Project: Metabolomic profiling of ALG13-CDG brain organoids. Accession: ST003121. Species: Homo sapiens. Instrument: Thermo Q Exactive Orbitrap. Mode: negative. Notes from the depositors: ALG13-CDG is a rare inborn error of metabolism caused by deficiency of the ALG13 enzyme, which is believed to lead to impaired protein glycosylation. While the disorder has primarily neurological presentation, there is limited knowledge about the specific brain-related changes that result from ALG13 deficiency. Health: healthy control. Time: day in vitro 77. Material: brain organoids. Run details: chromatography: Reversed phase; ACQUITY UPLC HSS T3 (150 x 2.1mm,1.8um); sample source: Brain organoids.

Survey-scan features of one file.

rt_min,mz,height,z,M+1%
34.61,441.034,6.0e5,-,-
34.61,665.025,4.7e5,-,-
34.62,553.012,5.3e5,-,-
34.63,87.045,1.2e7,-,-
34.66,509.022,9.4e5,-,-
34.67,427.019,2.8e6,-,-
34.68,130.944,9.8e6,-,-
34.68,567.028,1.5e6,-,-
34.68,141.014,1.4e6,-,-
34.68,649.030,9.6e5,-,-
34.68,731.032,6.3e5,1,24
34.68,497.061,5.9e5,1,18
34.68,813.034,4.2e5,-,-
34.68,358.994,4.2e5,-,-
34.68,591.026,4.1e5,1,23
34.69,127.001,1.1e7,-,-
34.69,469.029,9.0e6,1,13
34.69,142.020,7.5e6,1,2
34.69,373.010,3.7e6,1,10
34.69,551.033,3.6e6,1,15
34.69,224.023,2.3e6,1,19
34.69,455.013,1.9e6,1,14
34.69,633.036,1.8e6,1,19
34.69,537.017,1.2e6,-,-
34.69,715.038,1.1e6,1,19
34.69,619.020,6.4e5,1,20
34.69,701.022,4.5e5,-,-
34.70,143.021,1.4e6,-,-
34.70,797.039,4.4e5,1,23
34.70,292.010,4.2e5,1,27
34.72,119.035,2.9e6,-,-
34.75,130.944,9.3e6,-,-
34.81,119.035,2.8e6,-,-
34.81,141.020,9.0e5,-,-
34.86,119.035,2.9e6,-,-
34.86,320.996,4.7e5,-,-
34.88,87.045,9.8e6,-,-
34.91,130.944,6.7e6,-,-
34.93,481.983,4.3e5,-,-
34.94,365.031,1.3e6,1,11
34.94,447.035,7.5e5,1,22
34.96,130.944,7.2e6,-,-
34.96,119.035,3.1e6,-,-
34.98,201.025,1.1e7,1,13
34.98,283.028,3.2e6,1,6
34.98,398.982,5.1e5,-,-
34.99,187.010,8.2e5,-,-
35.00,428.000,8.4e5,1,12
35.00,399.979,6.2e5,1,10
35.00,413.984,5.4e5,1,12
35.00,269.013,4.5e5,-,-
35.01,202.029,6.8e5,-,-
35.05,381.009,5.2e5,1,13
35.06,156.991,1.3e6,-,-
35.10,345.996,1.0e6,1,10
35.11,314.978,3.2e6,1,8
35.11,303.986,1.0e6,-,-
35.11,396.981,7.0e5,1,12
35.11,289.970,5.3e5,-,-
35.12,299.005,2.4e6,1,9
35.12,221.958,4.2e5,-,-
35.15,263.993,1.1e7,-,-
35.15,235.999,3.8e6,-,-
35.16,331.980,6.0e5,-,-
35.18,221.983,6.9e6,-,-
35.18,103.920,7.8e5,-,-
35.18,261.998,7.7e5,-,-
35.19,264.997,8.8e5,-,-
35.19,390.964,7.7e5,-,-
35.19,239.949,6.4e5,-,-
35.19,300.962,4.1e5,-,-
35.20,231.978,1.2e6,-,-
35.20,225.934,4.7e5,-,-
35.21,87.045,7.2e6,-,-
35.21,291.988,2.5e6,1,8
35.21,235.963,1.2e6,-,-
35.21,247.983,5.5e5,-,-
35.22,218.006,1.2e6,-,-
35.22,189.957,5.9e5,-,-
35.23,230.980,2.1e6,-,-
35.23,250.981,5.1e5,1,28
35.24,207.968,3.7e6,1,2
35.24,174.970,5.5e5,-,-
35.24,193.952,4.5e5,-,-
35.24,220.996,4.2e5,-,-
35.25,233.979,2.0e6,-,-
35.25,189.980,5.5e5,-,-
35.25,208.931,4.3e5,-,-
35.26,249.978,7.8e6,1,2
35.26,221.958,7.0e5,-,-
35.26,219.988,4.9e5,-,-
35.26,234.979,4.4e5,-,-
35.27,233.976,6.7e5,-,-
35.29,218.960,1.7e6,1,5
35.29,277.973,4.2e5,-,-
35.30,221.958,8.0e5,-,-
35.35,119.035,3.1e6,-,-
35.35,202.987,1.4e6,-,-
35.36,115.921,7.4e6,-,-
35.37,236.971,6.0e6,-,-
35.41,115.921,7.5e6,-,-
35.45,119.035,3.4e6,-,-
35.55,87.045,5.9e6,-,-
35.56,158.939,6.1e6,-,-
35.56,119.035,2.7e6,-,-
35.64,130.944,4.6e6,-,-
35.68,87.045,6.0e6,-,-
35.69,119.035,3.1e6,-,-
35.70,130.944,4.5e6,1,1
35.73,119.035,2.9e6,-,-
35.77,116.929,5.3e6,-,-
35.80,116.929,5.0e6,-,-
35.82,87.045,5.4e6,-,-
35.83,115.921,9.4e6,-,-
35.86,235.979,6.8e5,-,-
35.88,116.929,5.6e6,-,-
35.88,130.944,4.7e6,-,-
35.89,158.939,4.7e6,-,-
35.89,119.035,3.2e6,-,-
35.92,116.929,6.1e6,-,-
35.98,115.921,1.2e7,-,-
35.98,158.939,5.0e6,-,-
36.03,119.035,3.0e6,-,-
36.03,235.979,7.1e5,-,-
36.04,236.971,8.0e6,-,-
36.04,116.929,6.1e6,-,-
36.11,119.035,2.7e6,-,-
36.11,235.979,6.0e5,-,-
36.18,87.045,4.7e6,-,-
36.18,130.944,4.4e6,-,-
36.18,119.035,3.4e6,-,-
36.19,116.929,6.4e6,-,-
36.21,235.979,4.4e5,-,-
36.24,119.035,3.0e6,-,-
36.27,116.929,6.2e6,-,-
36.35,116.929,6.3e6,-,-
36.46,116.929,6.6e6,-,-
36.47,119.035,3.4e6,-,-
36.54,87.045,3.8e6,-,-
36.57,119.035,3.1e6,-,-
36.58,141.017,1.5e7,-,-
36.58,116.929,7.3e6,-,-
36.60,141.017,1.6e7,-,-
36.60,115.921,9.6e6,-,-
36.60,130.944,4.0e6,-,-
36.74,87.045,4.0e6,-,-
36.75,141.017,1.5e7,-,-
36.75,119.035,3.5e6,-,-
36.75,221.958,2.2e6,-,-
36.79,235.978,4.4e5,-,-
36.86,119.035,3.3e6,-,-
36.89,119.035,3.3e6,-,-
